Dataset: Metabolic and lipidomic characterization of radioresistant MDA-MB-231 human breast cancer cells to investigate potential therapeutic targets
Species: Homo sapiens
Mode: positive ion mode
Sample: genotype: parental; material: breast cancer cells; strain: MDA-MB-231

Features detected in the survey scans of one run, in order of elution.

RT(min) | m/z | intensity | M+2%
0.49 | 676.6 | 1.0e4 | -
0.49 | 576.8 | 1.9e4 | -
0.49 | 642.6 | 1.6e4 | -
0.49 | 622.9 | 1.6e4 | -
0.49 | 642.0 | 1.5e4 | -
0.49 | 780.7 | 1.3e4 | -
0.49 | 1088.7 | 1.3e4 | -
0.49 | 821.7 | 1.2e4 | -
0.49 | 767.4 | 1.2e4 | -
0.49 | 983.2 | 1.2e4 | -
0.49 | 550.4 | 1.1e4 | -
0.49 | 842.0 | 1.1e4 | -
0.49 | 675.5 | 1.1e4 | -
0.49 | 838.1 | 1.1e4 | -
0.49 | 771.4 | 1.0e4 | -
0.49 | 1157.0 | 1.0e4 | -
0.49 | 848.4 | 9.9e3 | -
0.49 | 816.0 | 1.9e4 | -
0.49 | 627.3 | 1.9e4 | -
0.49 | 795.6 | 1.8e4 | -
0.49 | 576.2 | 1.8e4 | -
0.49 | 836.4 | 1.7e4 | -
0.49 | 1038.9 | 1.6e4 | -
0.49 | 1056.8 | 1.5e4 | -
0.49 | 1038.7 | 1.3e4 | -
0.49 | 908.7 | 1.3e4 | -
0.49 | 1073.8 | 1.2e4 | -
0.49 | 1007.3 | 1.1e4 | -
0.50 | 985.3 | 2.1e4 | -
0.50 | 623.1 | 1.9e4 | -
0.50 | 658.2 | 1.3e4 | -
0.50 | 1032.4 | 1.3e4 | -
0.50 | 1169.7 | 1.2e4 | -
0.50 | 685.9 | 1.1e4 | -
0.50 | 742.5 | 1.1e4 | -
0.50 | 509.5 | 1.1e4 | -
0.50 | 744.5 | 2.0e4 | -
0.50 | 1037.0 | 1.9e4 | -
0.50 | 815.8 | 1.8e4 | -
0.50 | 685.0 | 1.4e4 | -
